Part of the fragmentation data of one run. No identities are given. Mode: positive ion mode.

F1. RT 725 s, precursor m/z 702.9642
mass	Relative
129.987	14
147.093	9
158.963	74
160.061	9
200.954	17
210.004	10
226.952	66
228.957	9
357.141	8
362.928	47
430.913	71
437.202	9
439.208	25
495.267	100
498.905	26
551.328	52
566.881	18
589.394	9
591.390	17
607.392	24
639.506	11
659.266	8
663.456	68
685.440	11
699.391	9
699.491	11
699.766	9
701.415	22

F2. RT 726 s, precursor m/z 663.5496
mass	Relative
158.962	5
225.077	5
226.951	7
362.927	9
383.134	8
437.220	11
439.200	32
440.212	6
495.266	25
496.269	13
549.341	16
551.329	13
607.389	14
608.394	6
609.394	6
661.466	100

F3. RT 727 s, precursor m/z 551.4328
mass	Relative
129.983	31
183.102	32
200.948	28
215.089	27
227.959	37
234.147	26
240.141	29
261.158	35
265.967	31
281.943	29
283.321	32
375.203	28
415.109	28
425.216	33
464.516	47
465.247	31
481.264	60
482.264	39
483.288	34
492.547	33
494.576	29
504.252	36
504.950	28
507.754	28
508.544	100
509.543	38
517.841	35
548.343	30

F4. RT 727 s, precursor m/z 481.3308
mass	Relative
155.036	51
155.140	68
174.146	55
178.904	64
203.183	45
226.949	40
228.226	47
230.239	52
240.273	49
243.938	78
256.274	46
257.265	41
270.291	53
278.180	52
281.178	51
289.141	46
297.810	47
315.223	51
331.184	48
367.145	56
413.181	52
416.972	64
419.409	47
439.293	56
441.301	100
442.288	52
447.261	46
479.264	46

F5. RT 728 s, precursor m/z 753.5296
mass	Relative
94.063	13
226.952	5
253.108	4
256.966	4
419.252	10
663.450	4
685.433	100
686.440	67
687.443	13
709.375	5
710.393	4
711.381	7
712.398	8
749.510	4

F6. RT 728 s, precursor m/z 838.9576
mass	Relative
137.104	6
158.965	13
173.078	94
175.083	11
176.145	14
178.160	10
179.158	7
190.046	6
213.993	7
226.951	100
282.147	10
294.950	8
296.113	6
346.164	9
362.926	14
430.916	11
498.902	15
566.895	12
634.870	29
685.436	8
686.438	7
702.868	16
704.603	7
770.865	9
771.494	20
782.574	7
835.535	6
835.605	6

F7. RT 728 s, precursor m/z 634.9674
mass	Relative
123.098	8
147.081	8
158.965	37
184.886	8
191.134	9
213.069	8
225.072	8
226.951	100
227.956	10
264.123	8
293.997	9
294.941	14
310.304	15
343.935	10
362.925	38
430.915	54
431.920	8
471.283	9
498.906	27
566.888	9
569.307	18
571.323	11
572.994	11
631.386	8
631.573	8
632.576	8
633.417	11
633.437	11

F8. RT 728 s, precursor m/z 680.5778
mass	Relative
383.144	7
439.203	28
440.204	6
495.267	67
496.269	30
497.274	6
551.328	33
552.329	12
553.355	5
607.396	10
608.399	7
663.454	100
664.458	48
665.457	10
678.470	7

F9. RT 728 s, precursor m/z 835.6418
mass	Relative
158.966	6
173.078	100
174.079	9
174.141	4
175.086	7
175.123	5
176.148	7
177.136	6
226.952	42
227.951	7
294.939	6
362.927	10
430.916	13
498.902	6
566.889	11
634.877	6
685.431	7
686.430	7
702.865	13
771.494	4
831.593	6
832.613	6
833.540	8

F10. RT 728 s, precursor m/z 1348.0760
mass	Relative
226.953	4
685.437	100
686.440	53
687.440	9
702.882	4

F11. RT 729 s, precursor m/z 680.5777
mass	Relative
383.140	6
404.914	4
439.203	41
440.206	14
495.265	100
496.268	23
497.276	10
551.325	57
552.327	13
553.331	6
607.389	22
608.394	5
663.452	98
664.454	41
665.456	14
677.443	5
678.492	8

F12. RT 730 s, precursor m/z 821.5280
mass	Relative
103.048	7
134.998	6
136.015	6
157.076	7
157.170	6
158.153	7
158.963	10
159.158	9
160.076	6
162.128	16
163.126	6
164.145	10
225.875	6
226.954	17
301.205	7
345.097	6
345.212	7
486.282	6
488.349	8
488.835	6
492.794	7
651.441	6
685.434	100
686.439	46
686.575	7
687.443	12
780.493	6
819.760	7

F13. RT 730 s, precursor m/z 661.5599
mass	Relative
133.067	14
161.058	15
179.069	24
189.055	17
207.065	21
208.066	11
225.076	80
226.077	19
377.196	37
383.140	30
437.212	18
439.204	100
440.210	14
489.319	42
490.323	30
495.266	93
496.272	45
497.266	9
546.377	14
549.335	29
551.326	23
552.334	14
601.441	53
602.448	18
607.394	45
608.392	18
658.500	26
659.500	28

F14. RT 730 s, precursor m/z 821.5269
mass	Relative
106.918	8
157.087	7
158.155	8
160.078	8
160.114	7
161.111	7
161.135	7
162.126	16
163.038	7
164.147	7
226.951	25
255.122	7
266.968	7
362.933	9
446.946	7
469.912	7
477.313	8
489.831	8
491.810	9
492.309	7
685.434	100
686.434	46
687.317	7
687.446	22
754.493	7
817.490	10
818.708	7
819.451	10

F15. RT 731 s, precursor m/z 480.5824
mass	Relative
171.035	39
228.232	39
256.261	100
257.271	77
283.268	50
284.297	46
285.304	40
337.175	42
396.147	43
410.444	50
411.117	42
413.764	48
441.294	45
442.293	39
467.379	53
477.213	37
478.286	93
478.417	50

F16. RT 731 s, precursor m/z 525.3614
mass	Relative
108.075	14
144.140	10
185.883	11
223.204	10
226.947	15
232.989	11
243.939	11
253.878	11
254.135	14
270.315	12
283.321	10
298.353	10
320.867	11
321.875	10
370.408	10
388.860	12
393.213	10
467.207	11
480.512	34
481.521	12
489.805	13
490.814	12
492.278	12
507.296	11
522.598	100
523.276	14
523.353	20
523.602	60

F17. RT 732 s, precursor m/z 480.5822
mass	Relative
168.174	27
214.219	27
221.140	38
228.237	19
238.252	27
243.089	30
253.987	24
256.267	73
284.298	48
343.172	27
371.166	21
393.202	22
395.126	28
413.265	29
431.001	28
441.293	100
442.292	73
442.348	25
451.222	25
477.286	21
477.422	25
478.244	22
478.305	38
478.527	32
478.679	29

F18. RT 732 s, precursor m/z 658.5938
mass	Relative
150.126	10
151.072	11
158.967	10
161.063	29
179.071	22
180.073	9
189.059	10
207.067	30
225.077	100
226.953	9
243.088	22
355.217	13
377.196	24
383.147	10
437.219	14
439.201	31
489.321	63
490.322	25
495.266	42
546.376	12
547.380	12
549.339	28
550.345	15
601.446	64
602.447	12
607.401	24
655.513	8
656.477	17

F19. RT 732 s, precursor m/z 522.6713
mass	Relative
122.096	15
146.033	14
182.900	20
254.283	32
256.258	13
261.145	20
270.276	23
270.319	19
271.284	17
282.314	13
285.314	14
307.119	14
317.911	15
320.873	15
355.192	15
383.400	16
423.196	16
433.189	13
455.308	27
457.321	13
480.509	100
482.525	14
490.814	24
505.532	16
506.727	14
520.322	19
520.595	22
520.672	19

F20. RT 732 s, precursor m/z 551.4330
mass	Relative
141.055	24
184.978	19
186.090	19
210.039	22
226.951	25
239.103	21
244.123	21
269.305	28
282.328	25
283.110	19
283.955	20
298.339	23
315.174	22
381.104	22
423.181	20
465.237	20
471.869	20
481.256	45
482.294	30
482.542	19
508.545	100
509.554	32
520.567	22
522.567	19
538.493	25
548.350	21
549.342	21
549.842	22

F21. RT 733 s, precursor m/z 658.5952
mass	Relative
122.097	22
148.058	13
150.128	16
161.069	22
179.071	44
189.051	20
207.068	29
225.077	100
226.078	20
226.957	14
355.214	14
377.195	15
419.200	17
434.254	40
439.197	14
467.342	18
489.316	35
490.321	20
495.266	55
504.932	14
546.374	42
547.376	20
549.341	23
550.344	16
601.444	21
602.445	18
607.397	14
656.487	26

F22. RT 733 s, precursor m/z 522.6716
mass	Relative
104.024	19
127.145	15
158.018	18
218.922	19
226.951	15
254.151	16
255.288	13
269.308	14
270.314	12
271.284	13
271.313	14
284.065	15
320.862	21
329.314	14
385.178	17
386.910	13
388.301	15
388.841	14
429.671	12
430.290	14
479.973	15
480.515	100
481.456	14
481.517	21
482.513	12
519.301	13
520.531	13
522.672	16

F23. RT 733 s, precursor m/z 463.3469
mass	Relative
158.962	69
181.157	27
195.130	23
199.094	27
226.951	100
243.072	23
243.939	26
256.965	33
289.132	26
326.008	29
337.179	27
359.220	26
371.221	21
375.234	36
393.216	51
396.190	24
410.198	22
417.257	22
422.242	25
432.266	24
453.287	30
461.287	30

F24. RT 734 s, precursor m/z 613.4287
mass	Relative
103.040	60
108.079	49
135.001	45
158.968	59
161.130	47
243.936	77
252.890	48
270.979	83
283.269	90
285.012	43
310.006	54
324.910	45
331.985	51
344.976	43
355.061	44
403.252	55
460.172	86
460.992	44
481.526	48
571.352	57
577.882	45
582.344	48
609.387	45
610.668	84
611.327	100
611.402	85
611.474	52
611.523	44

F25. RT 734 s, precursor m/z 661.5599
mass	Relative
125.096	18
161.062	13
179.068	17
180.074	16
184.888	16
207.066	74
225.076	75
226.083	18
226.953	35
293.178	15
377.197	32
378.197	13
416.235	16
435.260	12
439.197	22
489.318	47
490.321	16
495.266	25
546.377	54
547.380	19
549.339	45
550.344	21
601.452	19
602.439	16
658.374	13
658.505	100
659.512	63
659.583	19

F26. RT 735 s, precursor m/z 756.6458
mass	Relative
122.097	23
226.954	43
228.139	12
246.143	18
274.145	48
275.149	17
292.165	20
302.138	22
317.171	24
320.152	100
321.157	29
366.917	14
430.909	17
472.274	15
532.289	25
566.904	15
584.392	58
585.404	35
586.393	20
645.412	24
646.428	18
685.426	26
685.466	30
686.425	31
687.433	13
696.517	64
697.524	25
711.398	16

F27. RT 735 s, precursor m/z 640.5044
mass	Relative
122.094	35
136.116	52
158.963	38
200.955	38
207.066	66
216.926	39
225.081	35
226.954	62
255.237	36
283.264	85
289.206	36
301.026	35
301.078	35
311.298	35
320.346	44
327.047	35
362.938	35
370.233	37
372.975	42
393.214	56
401.937	36
443.831	35
447.898	36
486.297	39
507.149	43
569.321	100
570.317	73
638.605	39

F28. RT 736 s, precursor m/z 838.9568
mass	Relative
158.964	22
159.968	8
179.062	8
219.920	7
226.954	100
294.941	8
300.164	9
362.927	32
364.090	11
364.250	8
366.902	8
381.163	8
421.254	8
430.919	22
456.908	8
481.347	8
498.901	21
499.902	8
537.917	15
566.890	24
567.898	10
567.948	7
575.374	10
634.875	24
702.867	33
770.856	24
771.471	15
772.003	9

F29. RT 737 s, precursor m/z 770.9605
mass	Relative
108.080	7
158.966	24
183.105	7
185.157	8
226.953	100
228.955	7
265.955	11
268.307	7
289.210	7
323.147	8
362.927	24
362.979	7
370.895	8
401.934	10
430.913	31
492.398	7
498.903	46
499.905	14
500.910	9
566.892	26
568.907	8
634.882	13
635.905	9
651.444	7
695.406	8
702.873	12
767.543	8
768.641	12

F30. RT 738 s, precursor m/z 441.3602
mass	Relative
161.059	51
227.212	54
228.001	61
257.135	47
258.151	72
271.159	80
275.139	49
276.156	49
303.150	54
371.173	51
374.683	47
399.257	50
422.320	55
438.243	50
438.504	64
438.773	51
439.246	100
439.340	62

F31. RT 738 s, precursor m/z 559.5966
mass	Relative
120.988	42
158.964	59
226.954	100
228.958	41
269.243	55
270.977	49
281.302	42
282.284	55
285.947	43
288.114	67
309.992	52
341.210	45
374.938	47
387.126	47
447.894	38
457.266	42
487.246	42
489.413	39
502.508	47
515.311	55
516.317	44
517.512	55
529.325	52
556.806	51
557.322	81
557.435	90
557.511	40
558.094	86

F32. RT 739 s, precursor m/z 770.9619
mass	Relative
108.078	15
121.086	11
129.988	9
158.963	39
226.951	100
227.957	13
228.079	9
238.853	10
265.962	14
296.959	9
297.003	10
362.928	24
371.259	10
400.331	9
404.919	9
430.915	56
431.661	9
446.260	10
494.565	12
498.900	30
499.918	13
555.384	11
566.892	35
634.872	14
638.667	10
702.864	13
706.648	9
708.935	10

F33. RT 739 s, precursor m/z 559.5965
mass	Relative
158.963	49
282.287	50
287.091	45
287.162	59
309.988	73
340.247	55
352.899	51
358.154	47
399.229	51
406.948	47
418.130	50
425.150	46
427.278	51
435.365	47
469.304	46
470.209	49
480.517	58
493.248	65
505.911	56
513.341	100
515.245	47
516.429	55
526.330	47
556.477	49
557.158	88
557.330	50
557.421	51
557.547	49

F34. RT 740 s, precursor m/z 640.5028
mass	Relative
108.077	52
111.043	67
131.160	57
221.149	47
226.945	54
243.943	83
255.233	48
265.963	59
283.262	65
284.266	45
294.935	45
309.260	45
311.291	48
357.362	48
359.095	49
362.943	51
378.896	46
403.195	52
440.957	48
507.864	51
567.908	49
569.289	46
570.319	100
572.431	46
609.838	51
638.355	48
638.395	80
638.686	53

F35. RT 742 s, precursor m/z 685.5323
mass	Relative
122.094	6
150.126	8
158.967	18
172.114	6
175.037	8
216.930	7
226.953	15
265.961	6
271.068	7
340.093	6
362.924	14
441.327	7
466.528	6
479.864	7
522.580	6
527.363	10
559.589	7
566.862	6
598.897	6
620.544	7
662.475	6
664.828	6
670.592	9
682.917	8
683.434	100
683.514	8
683.947	8
685.540	10

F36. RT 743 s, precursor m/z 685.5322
mass	Relative
111.083	16
129.992	12
130.987	16
149.044	15
150.129	12
156.098	15
158.964	12
181.085	13
199.189	13
226.950	29
227.127	12
243.936	14
257.087	12
263.159	16
283.046	13
283.271	12
311.296	14
379.926	13
402.840	14
447.348	13
467.185	14
482.268	12
498.920	14
618.414	14
650.427	16
682.616	15
683.432	100
683.557	15

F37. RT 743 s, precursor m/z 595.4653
mass	Relative
131.072	42
161.037	50
184.891	45
188.032	46
226.951	86
256.966	51
282.314	44
294.948	43
297.247	38
325.056	39
362.939	46
388.846	53
394.208	39
464.518	100
492.578	53
493.528	39
507.573	39
510.563	53
515.910	43
525.288	94
526.288	72
538.585	58
547.259	48
550.620	41
553.448	50
562.374	39
577.494	43
593.823	43

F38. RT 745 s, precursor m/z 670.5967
mass	Relative
120.987	18
122.095	18
158.966	27
197.972	24
206.088	26
226.952	62
265.963	18
294.949	24
334.125	24
362.929	37
401.937	23
428.234	27
429.274	17
430.910	46
446.249	58
447.255	39
448.277	20
469.920	39
498.902	22
558.375	100
559.383	40
560.375	28
566.879	22
573.326	18
638.856	17
667.407	49
668.406	37
668.602	23

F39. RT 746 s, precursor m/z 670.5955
mass	Relative
150.127	33
158.966	20
226.953	100
243.948	27
265.965	36
271.169	22
283.260	50
294.936	21
311.296	47
312.299	21
322.210	20
334.127	46
362.927	70
430.920	77
446.250	57
447.261	28
469.939	23
498.895	33
532.906	21
558.375	88
559.379	33
566.901	25
640.463	22
667.392	49
667.446	29
667.551	26
668.411	30
668.625	33

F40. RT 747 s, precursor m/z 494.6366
mass	Relative
193.779	5
203.913	6
210.114	7
215.799	5
226.953	100
242.284	24
243.291	5
267.190	5
270.316	15
271.989	5
294.941	10
348.170	6
362.924	26
362.960	5
430.918	8
453.306	7
455.311	13
463.293	5
463.734	6
472.863	8
487.839	6
492.298	10
492.334	7
492.794	8

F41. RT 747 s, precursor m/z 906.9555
mass	Relative
158.963	28
221.084	9
226.952	100
245.094	7
252.883	7
265.958	13
293.206	7
317.928	7
362.927	35
404.976	7
430.233	8
430.922	17
444.808	8
449.229	7
498.443	7
534.207	9
540.105	8
564.557	7
566.889	22
576.437	7
608.886	8
634.881	35
702.865	13
770.860	16
838.835	7
843.732	7
903.559	15
904.569	13

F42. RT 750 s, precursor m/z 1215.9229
mass	Relative
189.097	26
226.952	100
310.913	28
355.063	32
362.926	25
382.175	25
390.254	31
401.940	36
417.064	23
430.918	35
469.915	28
472.904	36
498.896	29
531.004	30
557.870	25
566.879	39
634.881	42
690.861	24
814.480	23
907.831	25
1002.220	33
1067.783	37
1144.836	23
1146.776	31
1168.698	27
1178.802	25
1199.710	28
1213.812	38

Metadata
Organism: Cyanobacteria
Instrument: maXis
Preparation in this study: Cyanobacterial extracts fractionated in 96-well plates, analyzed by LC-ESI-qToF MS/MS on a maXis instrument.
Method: LC-ESI-qToF MS/MS, maXis
Study: Cyanobacteria
